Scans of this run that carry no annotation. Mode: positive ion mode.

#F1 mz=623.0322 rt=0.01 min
30-100%: 477.990 540.006 558.016 623.032. 5-30%: 331.954 351.961 393.971 413.978 415.973 455.987 475.994 541.008. 0-5%: 289.943 457.985.

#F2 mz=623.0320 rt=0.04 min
30-100%: 477.989 540.006 558.016 623.032. 5-30%: 289.945 331.954 351.960 393.972 413.978 415.974 455.988 457.983 475.995 541.009.

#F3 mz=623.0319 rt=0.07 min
30-100%: 477.989 540.006 558.018 623.032. 5-30%: 289.945 331.954 351.961 393.972 413.978 415.974 455.990 457.984 475.994 541.009.

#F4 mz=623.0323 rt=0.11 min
30-100%: 477.989 540.007 558.016 623.032. 5-30%: 289.945 331.955 351.961 393.971 413.978 415.972 455.988 457.984 475.994 541.008.

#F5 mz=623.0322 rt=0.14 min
30-100%: 477.990 540.005 558.017 623.032. 5-30%: 331.953 351.960 393.970 413.977 415.974 455.987 457.984 475.994 541.009. 0-5%: 373.966.

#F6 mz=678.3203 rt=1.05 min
30-100%: 332.146 678.322. 5-30%: 157.097 171.078 175.119 185.093 217.083 235.093 244.129 245.078 300.123 333.150 457.206. 0-5%: 458.207.

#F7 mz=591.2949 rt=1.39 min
30-100%: 223.157 332.146 591.295. 5-30%: 70.067 110.072 157.099 185.093 235.094 251.151 260.124 333.151 361.198 424.718 425.220.

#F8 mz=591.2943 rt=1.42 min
30-100%: 223.156 332.146 591.296. 5-30%: 110.072 157.097 185.093 235.093 251.151 260.124 333.150 361.198 376.191 424.718 425.220.

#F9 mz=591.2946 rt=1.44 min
30-100%: 223.156 332.146 591.296. 5-30%: 70.066 110.072 157.097 185.093 235.093 251.151 333.149 361.201 376.191 411.728 424.719.

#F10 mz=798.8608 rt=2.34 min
30-100%: 244.130 504.246 551.754 559.326. 5-30%: 189.087 215.140 272.125 299.209 454.230 505.251 552.257 632.781 713.808 796.388.

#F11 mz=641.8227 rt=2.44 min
30-100%: 217.119 314.172. 5-30%: 235.120 269.108 315.175 363.178 380.172 380.674 397.167 471.244 485.243 485.743 573.316 641.823.

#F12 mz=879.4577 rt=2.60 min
30-100%: 454.231 511.252 879.458. 5-30%: 155.082 187.109 268.130 325.152 357.178 455.233 512.255 523.288 693.356 721.389 722.391.

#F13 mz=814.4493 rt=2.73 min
30-100%: 217.119 312.193 318.167 528.304 597.325. 5-30%: 183.150 211.145 244.130 294.183 313.196 383.194 496.278 529.307 598.328.

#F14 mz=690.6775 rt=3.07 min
30-100%: 229.156 331.162 428.215. 5-30%: 120.081 213.125 226.120 244.131 269.108 278.151 323.172 397.167 429.217 673.344 682.351.

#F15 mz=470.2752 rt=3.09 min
30-100%: 229.156. 5-30%: 70.066 155.083 217.134 230.158 245.130 342.205 410.251. 0-5%: 86.098 120.081 127.087 183.150 376.224 467.273.

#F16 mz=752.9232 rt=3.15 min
30-100%: 215.140 453.247 653.363. 5-30%: 216.144 226.120 316.188 340.163 344.183 540.279 588.304 635.353 636.345 638.352 654.366.

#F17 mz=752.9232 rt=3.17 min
30-100%: 215.140 340.163 453.247 653.363. 5-30%: 216.143 226.120 316.188 344.183 425.252 588.304 635.352 636.344 638.351 654.364.

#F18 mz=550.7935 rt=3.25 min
30-100%: 230.115 337.225. 5-30%: 70.066 136.076 155.082 183.150 213.088 217.134 231.118 235.145 245.128 252.136 263.140 365.220.

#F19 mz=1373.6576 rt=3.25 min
30-100%: 229.156 440.252 934.414 935.417 1373.657. 5-30%: 212.105 441.254 534.222 553.335 821.332 906.420 916.403 936.419 1145.515.

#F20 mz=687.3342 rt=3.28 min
30-100%: 229.156 685.367. 5-30%: 70.067 116.072 183.151 212.105 213.123 217.083 230.115 230.159 244.132 360.194 440.251 534.221.

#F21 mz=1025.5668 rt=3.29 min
30-100%: 583.324 781.462 827.431 828.433 1025.567. 5-30%: 245.118 342.183 373.174 455.267 584.328 653.404 682.392 782.463 829.436.

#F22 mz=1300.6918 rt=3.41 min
30-100%: 594.325 595.328 838.448 1300.696. 5-30%: 230.113 300.191 337.225 365.218 440.251 596.329 609.336 827.426 839.448 1071.590.

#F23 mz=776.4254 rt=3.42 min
30-100%: 245.115 583.326 725.419. 5-30%: 229.155 230.115 246.118 296.198 331.162 395.268 455.269 584.327 626.350 707.410 726.421.

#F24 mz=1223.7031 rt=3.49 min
30-100%: 583.325 880.529 926.497 927.500 1223.700. 5-30%: 342.182 344.185 455.265 584.328 752.471 827.432 881.532 928.506 1221.683.

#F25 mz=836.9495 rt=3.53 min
30-100%: 229.156 230.114 245.115 331.162 344.183 583.325 725.424. 5-30%: 197.130 215.140 227.104 296.198 345.183 360.195 726.430.

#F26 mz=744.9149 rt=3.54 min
30-100%: 169.134 229.156 338.136 409.209 437.203. 5-30%: 70.066 197.129 230.158 339.140 410.214 438.207 550.289 607.310 686.399.

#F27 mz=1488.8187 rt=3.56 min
30-100%: 1488.821. 5-30%: 344.184 360.194 583.327 827.431 828.437 926.499 927.496. 0-5%: 245.116 308.196 366.139 441.257 455.281 1032.610.

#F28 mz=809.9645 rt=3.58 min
30-100%: 360.193. 5-30%: 263.140 361.197. 0-5%: 200.140 228.136 229.157 245.117 264.143 308.197 362.198 459.263 537.298 638.353 639.357.

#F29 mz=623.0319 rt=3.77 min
30-100%: 183.150 211.145 273.135 301.130 477.991 540.006 558.018 623.032. 5-30%: 274.138 326.208 393.972 398.182 455.988 475.995.

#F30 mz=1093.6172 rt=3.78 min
30-100%: 344.183 926.500. 5-30%: 227.103 245.113 345.184 455.262 472.237 583.327 584.322 648.313 927.498 928.501 1025.577 1032.625.

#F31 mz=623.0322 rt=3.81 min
30-100%: 540.005 558.019 623.032. 5-30%: 183.150 273.136 301.131 331.955 393.971 413.977 415.973 455.988 475.994 477.988 541.010.

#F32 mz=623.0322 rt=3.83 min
30-100%: 540.005 558.016 623.032. 5-30%: 273.135 331.955 351.960 393.970 413.978 415.973 455.989 457.984 475.994 477.988 541.009.

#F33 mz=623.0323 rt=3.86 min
30-100%: 477.990 540.006 558.016 623.031. 5-30%: 273.137 289.945 331.954 351.962 393.972 413.978 415.974 455.987 475.995 541.008.

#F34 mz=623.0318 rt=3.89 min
30-100%: 477.989 540.007 558.017 623.033. 5-30%: 289.942 331.954 351.959 393.970 413.975 415.974 455.987 475.992 541.009. 0-5%: 273.137.

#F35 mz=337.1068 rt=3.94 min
30-100%: 197.975 215.985. 5-30%: 101.950 110.072 113.059 119.961 129.101 137.977 155.980 179.965 200.967 216.988 217.983 244.164.

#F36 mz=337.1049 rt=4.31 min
30-100%: 101.953 179.965 197.975 215.986. 5-30%: 119.963 120.083 137.971 155.983 164.941 173.993 199.972 217.988 257.979 337.103.

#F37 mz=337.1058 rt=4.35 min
30-100%: 101.951 179.965 197.975 215.986. 5-30%: 98.979 110.070 119.962 137.973 155.986 165.055 201.964 216.992 217.979 233.995.

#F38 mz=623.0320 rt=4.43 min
30-100%: 477.990 540.006 558.016 623.032. 5-30%: 331.954 351.961 353.954 393.971 413.977 415.973 455.988 475.992 541.008. 0-5%: 289.944.

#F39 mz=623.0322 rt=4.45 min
30-100%: 477.989 540.006 558.016 623.033. 5-30%: 289.945 331.955 351.961 393.970 413.977 415.973 455.988 475.995 541.009. 0-5%: 395.968.

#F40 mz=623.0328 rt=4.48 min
30-100%: 477.989 540.006 558.017 623.032. 5-30%: 289.944 331.954 351.960 393.971 413.977 415.974 455.988 457.987 475.994 541.008.

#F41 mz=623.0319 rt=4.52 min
30-100%: 477.989 540.007 558.018 623.032. 5-30%: 331.954 351.961 393.971 413.976 415.974 437.196 455.986 457.985 475.993 541.007.

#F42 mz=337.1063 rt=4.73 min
30-100%: 101.950 197.976 215.986. 5-30%: 103.074 119.961 137.972 155.982 179.964 182.955 199.973 200.965 216.991 337.104. 0-5%: 181.085.

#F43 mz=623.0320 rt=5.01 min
30-100%: 477.990 540.006 558.016 623.032. 5-30%: 289.944 331.955 351.958 393.971 413.977 415.971 455.986 457.985 475.993 541.009.

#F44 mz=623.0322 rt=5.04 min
30-100%: 477.990 540.007 558.017 623.033. 5-30%: 289.945 331.955 351.962 393.970 413.978 415.972 455.987 457.983 475.995 541.011.

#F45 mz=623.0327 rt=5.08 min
30-100%: 477.990 540.007 623.032. 5-30%: 331.955 351.960 353.957 393.972 413.978 415.973 455.987 457.986 475.993 541.007 558.018.

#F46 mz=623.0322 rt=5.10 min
30-100%: 477.990 540.007 558.017 623.033. 5-30%: 289.944 331.956 351.960 393.971 413.977 415.975 455.988 475.996 541.009. 0-5%: 353.957.

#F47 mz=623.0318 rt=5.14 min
30-100%: 477.990 540.006 558.017 623.033. 5-30%: 331.955 351.959 393.974 413.979 415.975 455.988 457.986 475.993 541.009. 0-5%: 289.945.

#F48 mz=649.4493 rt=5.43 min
30-100%: 649.450. 0-5%: 244.126 250.906 277.922 306.181.

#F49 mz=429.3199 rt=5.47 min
30-100%: 429.320. 5-30%: 324.326. 0-5%: 107.968 248.154 261.135 325.329.

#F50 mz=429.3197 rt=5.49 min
30-100%: 429.319. 5-30%: 324.328. 0-5%: 107.970 149.045 176.068 325.331 326.333.

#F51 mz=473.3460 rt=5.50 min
30-100%: 473.347. 5-30%: 107.970 251.047 307.114 363.175 364.175. 0-5%: 308.112.

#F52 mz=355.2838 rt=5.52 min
30-100%: 353.158 355.282. 5-30%: 353.267. 0-5%: 81.070.

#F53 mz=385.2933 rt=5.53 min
30-100%: 385.295. 5-30%: 309.203.

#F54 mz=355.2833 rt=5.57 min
30-100%: 355.284. 5-30%: 353.160.

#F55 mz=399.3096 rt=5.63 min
30-100%: 399.309. 0-5%: 164.929 397.183.

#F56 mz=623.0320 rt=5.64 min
30-100%: 477.990 540.007 558.016 623.033. 5-30%: 331.956 393.971 413.978 415.971 455.989 457.983 475.993 541.010 619.440 620.443.

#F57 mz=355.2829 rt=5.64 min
30-100%: 355.285. 5-30%: 324.329 353.158. 0-5%: 107.967.

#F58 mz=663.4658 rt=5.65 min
30-100%: 663.465. 0-5%: 331.224 495.263 519.264 520.268 551.342 622.027.

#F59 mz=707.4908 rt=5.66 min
30-100%: 707.492. 5-30%: 107.969 519.264 535.229. 0-5%: 192.945 196.996 233.074 331.224 608.414.

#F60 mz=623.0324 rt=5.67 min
30-100%: 477.990 540.006 558.016 620.444 623.032. 5-30%: 331.954 393.971 413.978 415.972 455.988 475.994 541.009 619.440 621.448.

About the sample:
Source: Bacteroides thetaiotaomicron
MS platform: impact HD
Setting: anaerobic
Extract: methanol-water (1:1)
Time: 48 h
Medium: diluted BHI
Treatment: no compound mix (control)
Strain: VPI-5482
Material: bacterial culture
Study: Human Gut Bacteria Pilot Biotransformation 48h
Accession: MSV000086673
